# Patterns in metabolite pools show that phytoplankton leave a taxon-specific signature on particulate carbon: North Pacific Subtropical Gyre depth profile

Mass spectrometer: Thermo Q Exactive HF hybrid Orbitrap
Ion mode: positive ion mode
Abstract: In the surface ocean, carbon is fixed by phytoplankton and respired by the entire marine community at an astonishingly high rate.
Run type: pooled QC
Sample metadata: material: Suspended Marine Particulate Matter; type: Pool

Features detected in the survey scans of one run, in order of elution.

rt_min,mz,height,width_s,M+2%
2.55,140.951,1.2e5,4,-
2.55,170.961,1.1e5,4,-
2.55,167.549,1.0e5,2,-
2.55,174.957,1.0e5,3,-
2.55,133.975,9.7e4,3,-
2.55,226.975,9.6e4,6,-
2.55,178.991,8.3e4,1,-
2.55,94.547,7.1e4,2,-
2.55,180.575,6.7e4,1,-
2.55,225.991,6.6e4,5,-
2.55,200.996,6.4e4,3,-
2.55,98.014,6.4e4,8,-
2.55,155.988,6.2e4,4,-
2.55,133.927,5.3e4,4,-
2.55,114.972,4.9e4,16,-
2.55,104.031,4.9e4,9,-
2.55,294.000,1.2e5,6,-
2.55,215.980,6.1e4,5,-
2.56,245.186,2.7e5,6,-
2.57,196.017,1.2e5,5,-
2.57,184.540,1.1e5,6,-
2.57,224.012,5.2e4,5,-
2.57,203.931,4.9e4,3,-
2.57,244.958,4.6e4,4,-
2.57,221.942,4.0e4,3,-
2.57,173.960,4.6e4,3,-
2.58,144.982,1.7e5,4,-
2.58,295.166,1.2e5,5,-
2.58,130.967,9.7e4,188,-
2.59,102.067,8.0e4,141,-
2.59,162.088,4.5e4,133,-
2.59,148.977,1.3e5,158,-
2.60,146.962,6.1e4,15,-
2.60,290.160,2.1e5,4,-
2.60,214.064,5.8e4,2,-
2.61,303.176,3.9e4,5,-
2.61,206.068,3.9e4,3,-
2.62,142.052,4.7e4,8,-
2.64,100.064,4.1e4,111,-
2.65,171.077,4.8e4,118,-
2.65,135.081,3.9e4,143,-
2.66,110.522,9.8e4,1,-
2.66,171.102,4.2e4,2,-
2.67,142.996,7.1e4,142,-
2.67,145.050,4.2e4,26,-
2.68,123.117,5.5e4,13,-
2.68,292.130,4.9e4,6,-
2.69,214.116,5.4e4,3,-
2.69,370.695,5.9e4,5,-
2.70,142.052,4.2e4,8,-
2.70,123.044,4.1e4,8,-
2.72,298.186,9.4e4,4,-
2.72,326.218,8.5e4,4,-
2.72,159.113,5.9e4,75,-
2.72,287.190,5.6e4,4,-
2.72,271.227,5.2e4,142,-
2.72,99.014,4.0e4,33,-
2.73,303.142,1.7e5,4,-
2.73,281.160,9.5e4,4,-
2.74,444.163,5.3e4,5,-
2.75,361.147,3.1e5,6,-
2.75,111.045,2.7e5,1,-
2.75,141.047,2.6e5,1,-
2.75,127.051,2.4e5,28,-
2.75,109.029,2.0e5,1,-
2.75,339.165,7.7e4,6,-
2.75,129.055,7.5e4,2,-
2.75,161.056,5.9e4,134,-
2.75,283.263,5.3e4,175,-
2.75,141.055,4.1e4,22,-
2.75,171.102,3.9e4,9,-
2.75,356.192,2.5e5,6,-
2.75,384.223,1.7e5,6,-
2.77,371.228,6.0e4,4,-
2.77,119.046,4.3e4,114,-
2.78,416.286,3.9e4,4,-
2.79,388.255,1.2e5,4,-
2.79,393.210,4.8e4,4,-
2.79,295.166,8.3e4,5,-
2.79,262.119,4.6e4,5,-
2.80,110.522,8.6e4,2,-
2.81,355.197,7.2e4,7,-
2.81,400.255,5.7e4,6,-
2.81,214.115,5.4e4,8,-
2.82,183.989,3.8e4,11,-
2.83,110.522,9.4e4,3,-
2.84,111.045,1.9e5,1,-
2.84,141.047,1.8e5,3,-
2.84,129.055,4.8e4,14,-
2.84,127.051,2.5e5,10,-
2.86,377.179,1.0e5,7,-
2.86,372.223,8.5e4,7,-
2.86,139.982,6.7e4,167,-
2.88,132.085,1.6e5,135,-
2.88,313.129,4.4e4,5,-
2.88,123.044,3.8e4,4,-
2.90,345.145,4.0e4,4,-
2.91,110.522,1.0e5,4,-
2.93,321.519,3.9e4,4,-
2.94,91.051,1.1e5,125,-
2.94,339.165,7.7e4,7,-
2.94,276.135,4.6e4,6,-
2.94,356.192,1.6e5,7,-
2.94,384.223,1.2e5,7,-
2.96,134.064,4.8e4,10,-
2.96,266.160,4.0e5,4,-
2.96,292.176,4.0e4,4,-
2.98,99.045,3.3e5,5,-
2.98,128.107,1.8e5,238,-
2.98,171.102,3.9e4,3,-
2.99,214.115,5.8e4,4,-
2.99,325.176,4.7e4,4,-
3.00,110.522,9.0e4,1,-
3.01,107.071,1.9e5,7,-
3.01,208.191,1.6e5,5,-
3.01,359.134,4.0e4,12,-
3.02,447.348,2.5e5,207,-
3.02,160.023,9.5e4,150,-
3.02,248.051,7.7e4,149,-
3.02,169.123,6.1e4,29,-
3.02,180.160,4.5e4,5,-
3.02,230.065,3.9e4,35,-
3.03,196.091,1.9e5,6,-
3.03,175.072,6.5e4,96,-
3.03,151.091,5.3e4,4,-
3.03,243.183,7.8e4,5,-
3.03,229.072,7.5e4,168,-
3.03,352.197,4.3e4,6,-
3.03,214.902,3.9e4,14,-
3.04,150.085,1.9e5,6,-
3.04,289.128,9.3e4,6,-
3.04,218.073,5.7e4,5,-
3.04,148.080,4.5e4,93,-
3.04,110.522,8.9e4,3,-
3.04,171.102,4.3e4,5,-
3.05,179.093,5.6e5,147,-
3.06,132.077,6.6e4,158,-
3.07,213.282,4.2e4,14,-
3.08,110.522,7.6e4,2,-
3.09,163.072,1.3e5,127,-
3.09,143.045,5.3e4,156,-
3.09,99.075,4.8e4,152,-
3.10,177.087,5.8e4,103,-
3.10,202.083,4.0e4,113,-
3.11,116.082,2.3e5,168,-
3.11,238.130,4.2e4,107,-
3.11,186.088,1.1e5,133,-
3.11,188.103,1.0e5,116,-
3.11,146.093,8.6e4,78,-
3.11,222.099,7.5e4,4,-
3.12,118.050,1.7e5,115,-
3.12,104.035,9.4e4,114,-
3.12,149.092,9.2e4,111,-
3.12,214.115,8.6e4,7,-
3.12,457.112,6.6e4,5,-
3.12,171.102,4.0e4,3,-
3.12,113.071,5.0e5,164,-
3.12,133.097,2.9e5,145,-
3.12,129.103,2.1e5,167,-
3.12,133.061,2.0e5,132,-
3.12,130.098,1.9e5,163,-
3.12,156.077,1.8e5,158,-
3.12,128.082,1.8e5,163,-
3.12,134.045,1.6e5,112,-
3.12,106.050,1.5e5,138,-
3.12,174.124,8.4e4,130,-
3.12,186.124,5.0e4,149,-
3.12,132.113,5.0e4,134,-
3.12,101.097,4.5e4,121,-
3.12,100.059,4.4e4,138,-
3.12,134.081,3.8e4,93,-
3.15,149.056,4.0e4,109,-
3.15,161.092,5.9e4,139,-
3.15,130.069,4.7e4,70,-
3.16,439.102,1.2e5,4,-
3.16,231.116,5.7e5,1,-
3.16,141.047,4.5e5,1,-
3.16,109.029,4.2e5,1,-
3.16,99.045,3.8e5,1,-
3.16,104.071,3.2e5,142,-
3.16,130.087,2.2e5,1,-
3.16,259.148,2.0e5,1,-
3.16,103.051,2.0e5,163,-
3.16,195.088,1.9e5,216,-
3.16,151.097,1.7e5,3,-
3.16,126.055,1.5e5,1,-
3.16,129.055,1.5e5,2,-
3.16,115.039,1.3e5,1,-
3.16,249.133,1.3e5,1,-
3.16,145.050,1.1e5,2,-
3.16,273.127,6.3e4,2,-
3.16,200.038,5.3e4,7,-
3.16,131.071,5.3e4,4,-
3.18,110.522,8.5e4,6,-
3.19,100.040,3.0e5,147,-
3.19,92.035,6.4e4,147,-
3.20,160.072,4.0e4,118,-
3.21,221.170,8.2e4,4,-
3.21,214.115,7.2e4,15,-
3.22,143.101,5.0e4,149,-
